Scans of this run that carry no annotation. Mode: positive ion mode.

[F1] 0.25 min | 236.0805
up to 15%: 163.028	173.083	185.928	214.086	214.923	219.933
over 15%: 155.070	169.933	183.912	201.923	203.939	213.923	231.933	236.080

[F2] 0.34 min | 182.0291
up to 15%: 90.948	141.959	144.997	156.997	160.014	161.009
over 15%: 113.964	116.966	130.982	131.974	159.013	159.969

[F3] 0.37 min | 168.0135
up to 15%: 83.930	102.971	105.963	113.964	132.959	145.966	146.000
over 15%: 84.960	116.966	119.951	130.982	144.997	146.993	163.977

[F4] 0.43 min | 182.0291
up to 15%: 90.948	116.966	141.959	144.997	156.997	160.014	161.009
over 15%: 113.964	130.982	131.974	159.013	159.969

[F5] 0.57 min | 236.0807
up to 15%: 111.046	163.028	169.933	173.083	214.089	214.927	219.933
over 15%: 155.070	183.912	201.923	203.938	213.923	231.933	236.081

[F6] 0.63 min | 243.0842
up to 15%: 111.046	115.095	155.072
over 15%: 114.092	158.120

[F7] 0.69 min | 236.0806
up to 15%: 84.961	163.028	173.081	214.089	214.927	219.933
over 15%: 155.070	169.933	183.912	201.923	203.938	213.922	231.933	236.084

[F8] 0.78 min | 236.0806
up to 15%: 111.046	163.028	173.081	214.089	214.923	219.934
over 15%: 155.070	169.933	183.912	201.923	203.938	213.923	231.933	236.081

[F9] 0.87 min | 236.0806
up to 15%: 111.045	163.027	173.081	214.085	214.927	219.934
over 15%: 155.070	169.933	183.912	201.923	203.939	213.923	231.933	236.080

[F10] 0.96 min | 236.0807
up to 15%: 163.028	173.083	185.931	214.089	214.927	219.937	231.933
over 15%: 155.070	169.933	183.912	201.926	203.939	213.922	236.080

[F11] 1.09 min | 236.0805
up to 15%: 163.028	173.083	193.099	214.089	214.924	219.933	231.934
over 15%: 155.070	169.933	183.912	201.923	203.942	213.923	236.081

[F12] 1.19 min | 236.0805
up to 15%: 111.045	163.028	173.081	214.089	214.926	219.937	231.933
over 15%: 155.070	169.933	183.912	201.926	203.938	213.923	236.080

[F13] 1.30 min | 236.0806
up to 15%: 163.028	173.083	185.931	214.089	214.926	219.934
over 15%: 155.070	169.933	183.912	201.923	203.938	213.923	231.933	236.080

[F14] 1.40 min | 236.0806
up to 15%: 163.028	173.083	185.931	214.089	214.927	219.933
over 15%: 155.070	169.933	183.912	201.923	203.938	213.922	231.933	236.080

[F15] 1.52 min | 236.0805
up to 15%: 111.046	163.030	173.083	214.926	219.937
over 15%: 155.070	169.933	183.912	201.922	203.938	213.923	214.085	231.933	236.081

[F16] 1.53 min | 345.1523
up to 15%: 143.937	155.072	173.083	294.873	322.869
over 15%: 345.152

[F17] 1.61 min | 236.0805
up to 15%: 156.076	173.084	214.089	214.926	219.934
over 15%: 155.070	163.030	169.933	183.912	201.923	203.938	213.923	231.933	236.084

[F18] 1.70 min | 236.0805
up to 15%: 111.046	163.028	169.933	173.083	214.089	214.926	219.936	231.933
over 15%: 155.070	183.915	201.926	203.941	213.923	236.080

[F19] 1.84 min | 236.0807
up to 15%: 111.046	163.028	173.081	214.085	214.927	219.937	231.933
over 15%: 155.070	169.933	183.915	201.923	203.938	213.923	236.084

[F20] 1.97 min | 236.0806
up to 15%: 111.045	163.028	173.081	214.089	217.111	219.933
over 15%: 155.070	169.933	183.912	201.926	203.939	213.923	231.933	236.080

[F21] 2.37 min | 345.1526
up to 15%: 123.092	151.088	155.061	155.072	165.009	173.083	197.044	273.261	299.154	322.866
over 15%: 345.152

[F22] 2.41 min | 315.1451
up to 15%: 97.077	122.062	140.092	155.070	179.000	203.003	245.011	271.030	289.037
over 15%: 139.087	165.066	245.047	273.042	315.145

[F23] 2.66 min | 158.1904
up to 15%: 88.969	107.951	131.974
over 15%: 90.948	97.008	106.992	113.964	125.003	125.961	128.951	135.945	146.961	153.956	158.190

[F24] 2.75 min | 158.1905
up to 15%: 88.969	90.948	107.951	113.964	125.961	131.974
over 15%: 97.008	106.992	125.003	128.951	135.945	146.961	153.956	158.190

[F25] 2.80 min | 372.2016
up to 15%: 106.067	152.092	214.843	327.116	328.153
over 15%: 140.068	151.087	327.151

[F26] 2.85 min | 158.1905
up to 15%: 88.969	90.948	107.951	113.964	125.961	131.974
over 15%: 97.008	106.992	125.003	128.951	135.945	146.961	153.956	158.190

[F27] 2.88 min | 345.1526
up to 15%: 123.093	151.088	155.072	173.083	208.958
over 15%: 345.152

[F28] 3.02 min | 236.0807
up to 15%: 193.100	217.110	219.936
over 15%: 155.070	163.028	169.935	173.081	183.912	201.922	203.938	213.923	214.089	231.933	236.080

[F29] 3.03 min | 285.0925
over 15%: 84.961	102.092	131.060	138.057	145.051	222.225	239.092	239.152	263.909

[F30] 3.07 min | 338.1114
up to 15%: 84.961	86.900	87.045	110.917	111.933	210.861	315.888
over 15%: 199.048	338.111

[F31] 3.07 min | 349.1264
up to 15%: 90.978	114.092	115.966	155.072	159.023	199.050	344.018
over 15%: 173.071	349.127

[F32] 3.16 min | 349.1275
up to 15%: 174.072	199.048
over 15%: 173.069	349.127

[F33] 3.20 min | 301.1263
up to 15%: 89.061	194.943	202.110	212.954	217.958	229.066	242.870
over 15%: 301.126

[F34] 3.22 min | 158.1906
up to 15%: 88.969	107.951	113.964	131.974
over 15%: 90.948	97.008	106.992	125.003	125.961	128.951	135.945	146.961	153.956	158.190

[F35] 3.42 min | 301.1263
up to 15%: 84.961	123.094	138.056	155.072	184.959	194.944	212.954	232.931	237.137	245.763
over 15%: 301.126

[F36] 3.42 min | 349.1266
up to 15%: 90.978	114.092	155.071	173.071	217.111
over 15%: 349.127

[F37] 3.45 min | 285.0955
up to 15%: 99.082	112.023	123.082	222.224	263.908
over 15%: 285.099

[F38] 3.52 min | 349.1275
up to 15%: 90.978	111.045	114.092	135.104	155.072	173.071	173.084	177.093	217.110
over 15%: 349.127

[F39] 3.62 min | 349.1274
up to 15%: 90.978	113.974	114.093	155.072	173.071	175.888	189.796	217.109	259.845
over 15%: 349.127

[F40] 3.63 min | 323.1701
up to 15%: 101.061	129.056	156.075	174.085	199.099	218.114	233.165	261.138
over 15%: 86.097	91.055	111.044	155.070	173.081	217.107

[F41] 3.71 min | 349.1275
up to 15%: 90.978	111.045	111.866	114.092	116.079	121.051	155.072	173.070	173.083	177.953	237.761	249.944
over 15%: 349.127

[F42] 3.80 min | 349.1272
up to 15%: 90.978	114.093	155.072	173.084	259.011
over 15%: 173.070	349.127

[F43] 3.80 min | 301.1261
up to 15%: 81.071	84.961	95.099	155.072	194.156	194.944	212.952	217.959	256.231
over 15%: 301.126

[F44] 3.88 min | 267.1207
up to 15%: 84.961	87.045	89.061	97.103	103.077	113.976	136.063	161.917	199.136
over 15%: 267.125

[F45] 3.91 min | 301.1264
up to 15%: 78.897	93.003	95.087	130.910	183.176	184.960	194.943	210.206	210.225	212.954
over 15%: 256.227	301.125

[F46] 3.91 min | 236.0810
up to 15%: 83.050	101.061	191.060
over 15%: 111.044	155.070	163.030	173.081	183.915	193.100	201.926	203.941	213.923	214.089	236.084

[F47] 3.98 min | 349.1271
up to 15%: 90.978	114.093	155.072	173.070	173.083	217.109
over 15%: 349.127

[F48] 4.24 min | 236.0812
up to 15%: 101.061	203.940	217.109
over 15%: 111.046	155.070	163.030	173.081	183.915	193.100	201.925	213.922	214.089	231.937	236.080

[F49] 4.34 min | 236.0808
up to 15%: 203.941	217.108	231.937
over 15%: 111.046	155.070	163.028	173.082	178.123	183.915	193.100	201.926	213.923	214.089	236.080

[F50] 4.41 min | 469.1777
up to 15%: 103.076	133.066	335.401	414.370
over 15%: 469.178

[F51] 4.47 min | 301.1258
up to 15%: 84.961	87.045	148.143	155.071	191.012	210.042	210.222	254.288	256.886
over 15%: 301.126

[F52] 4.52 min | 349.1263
up to 15%: 81.890	83.868	111.046	114.093	155.072	169.216	173.083	191.065	199.007	250.942	304.895
over 15%: 90.978	173.070	349.127

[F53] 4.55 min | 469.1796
up to 15%: 77.982	134.070	155.915	189.891	220.192	319.120	354.929	451.176	455.008
over 15%: 133.065	469.179

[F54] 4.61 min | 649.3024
up to 15%: 86.098	91.905	227.914	261.139	281.700	341.308	426.310	507.852	604.504	632.546
over 15%: 111.045	155.070	173.083	217.110

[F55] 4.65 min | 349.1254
up to 15%: 79.892	85.972	85.998	90.978	114.092	155.072	173.070	173.082	217.110
over 15%: 113.061	349.127

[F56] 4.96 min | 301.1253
up to 15%: 84.961	88.077	114.093	155.071	186.229	230.249	242.251	256.230	256.268
over 15%: 301.126

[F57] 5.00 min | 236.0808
up to 15%: 183.915	201.925	217.108	231.934
over 15%: 84.961	111.046	155.070	163.030	173.081	193.100	203.941	213.923	214.089	236.081

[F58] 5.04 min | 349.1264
up to 15%: 111.046	114.092	137.033	155.071	173.070	300.923	301.196
over 15%: 90.978	349.127

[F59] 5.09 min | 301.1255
up to 15%: 81.071	95.087	109.103	155.072	187.940	236.083	246.823
over 15%: 301.125

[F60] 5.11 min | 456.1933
over 15%: 455.189	456.192

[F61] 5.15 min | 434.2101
up to 15%: 83.050	127.076	129.055	217.107	389.181	434.210
over 15%: 111.044	155.070	156.074	173.081

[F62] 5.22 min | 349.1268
up to 15%: 90.978	114.093	141.903	141.948	155.072	173.057	173.071	198.224	203.121	216.750	217.110	271.282	282.880
over 15%: 349.127

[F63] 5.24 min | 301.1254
up to 15%: 81.071	83.087	84.961	87.045	95.087	113.865	155.071	159.926	163.030	169.823
over 15%: 301.126

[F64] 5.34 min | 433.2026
up to 15%: 83.050	107.086	129.055	136.084	156.074	389.180
over 15%: 111.044	119.086	120.089	135.080	155.070	173.081	217.107	433.207

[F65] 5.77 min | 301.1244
up to 15%: 81.071	84.961	89.049	95.087	106.088	109.102	155.072	256.885	284.298
over 15%: 301.125

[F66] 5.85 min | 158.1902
up to 15%: 88.969	97.009	107.952	113.965
over 15%: 90.948	114.092	125.003	125.961	128.951	131.974	135.946	146.961	153.956	158.190

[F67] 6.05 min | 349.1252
up to 15%: 86.880	90.972	111.046	114.093	120.996	140.825	155.072	160.062	173.071	212.250	217.111	250.942
over 15%: 90.978	349.127

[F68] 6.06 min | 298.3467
up to 15%: 102.128	103.132
over 15%: 186.222	187.225	188.229

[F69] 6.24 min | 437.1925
up to 15%: 89.061	140.069	149.025	155.072	173.082	201.243	268.130
over 15%: 200.240	437.193

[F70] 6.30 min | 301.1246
up to 15%: 81.071	83.086	84.961	88.077	95.087	99.010	133.087	133.826	155.072	187.227	188.230	207.068	215.858
over 15%: 301.125

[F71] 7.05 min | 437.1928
up to 15%: 90.978	133.087	140.070	157.077	239.150	373.192
over 15%: 89.061	155.072	200.240	201.243	437.193

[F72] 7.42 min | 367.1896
over 15%: 116.972	158.995	173.011	174.992	177.006	189.006	191.024	203.021	303.147	305.142	321.157	322.160	323.153	339.168

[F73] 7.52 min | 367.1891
over 15%: 116.972	131.000	158.997	173.011	174.992	177.008	189.006	191.004	191.024	303.147	305.147	321.157	323.152	339.167

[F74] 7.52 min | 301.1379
over 15%: 81.071	83.087	88.077	95.087	97.066	97.102	109.102	135.119	187.227	189.113	256.232	269.902

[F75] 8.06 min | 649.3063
up to 15%: 309.286	605.295
over 15%: 111.045	155.070	173.084	217.108

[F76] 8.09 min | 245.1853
up to 15%: 83.087	115.096	117.961	128.145	155.070	199.225	230.893	235.895	240.879
over 15%: 114.092	124.087	158.118	198.222	245.186

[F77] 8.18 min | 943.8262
over 15%: 200.237	270.315	271.319

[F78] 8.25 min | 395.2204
over 15%: 116.973	116.986	158.995	173.011	174.992	177.008	189.006	191.004	203.021	331.178	333.173	349.188	351.184	367.198

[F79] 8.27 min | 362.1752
up to 15%: 89.061	149.024	173.083	217.109	251.050	339.125	341.170
over 15%: 339.162	340.164

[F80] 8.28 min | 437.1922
up to 15%: 133.088	173.013	174.992	189.008	191.004	350.197	351.185
over 15%: 89.061	200.237	201.244	331.177	333.173	349.188	437.193

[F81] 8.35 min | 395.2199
over 15%: 116.972	158.995	173.011	174.992	177.008	189.006	191.004	203.021	331.178	332.181	333.173	349.188	351.184	367.199

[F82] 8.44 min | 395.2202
over 15%: 116.972	158.995	173.011	174.992	177.005	189.006	191.004	203.021	331.178	332.180	333.173	349.188	351.184	367.199

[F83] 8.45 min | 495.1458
over 15%: 89.061	126.104	154.033	155.071	173.083	234.939	240.910	272.939	301.974	318.796	412.101	433.214	441.220

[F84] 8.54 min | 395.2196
over 15%: 116.972	131.000	158.995	173.011	174.992	176.986	177.005	189.006	203.021	331.177	333.172	349.188	351.191	367.199

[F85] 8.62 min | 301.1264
over 15%: 81.071	83.087	88.077	95.087	97.103	102.092	109.103	155.072	162.909	186.224	187.228	256.230	284.297	297.896

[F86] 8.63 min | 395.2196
over 15%: 116.972	131.000	158.995	173.011	174.992	177.006	189.006	203.021	331.178	333.173	349.188	350.193	351.191	367.199

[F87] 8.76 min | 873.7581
up to 15%: 201.241
over 15%: 200.237	270.315

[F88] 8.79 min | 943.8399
up to 15%: 103.077	270.289
over 15%: 200.237	270.315	271.319

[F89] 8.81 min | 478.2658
up to 15%: 111.045	135.156	314.146	389.189
over 15%: 155.072	173.083	200.241	217.110	433.207

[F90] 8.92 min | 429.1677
up to 15%: 147.103	195.000	200.239	367.324
over 15%: 89.061	90.978	103.077	121.968	123.966	133.088	144.984	383.291	384.298	429.168

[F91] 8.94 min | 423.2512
over 15%: 116.973	158.995	173.011	174.990	177.008	187.029	189.006	191.004	203.021	341.198	359.209	360.212	361.204	377.220

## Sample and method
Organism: Homo sapiens
Mass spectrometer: Q Exactive
Preparation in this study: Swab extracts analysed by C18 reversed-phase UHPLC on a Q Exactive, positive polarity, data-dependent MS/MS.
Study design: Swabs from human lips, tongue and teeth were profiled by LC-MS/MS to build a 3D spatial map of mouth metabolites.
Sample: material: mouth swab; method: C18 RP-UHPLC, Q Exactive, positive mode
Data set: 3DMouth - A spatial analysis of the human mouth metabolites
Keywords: Human, Swab, Mouth, Teeth
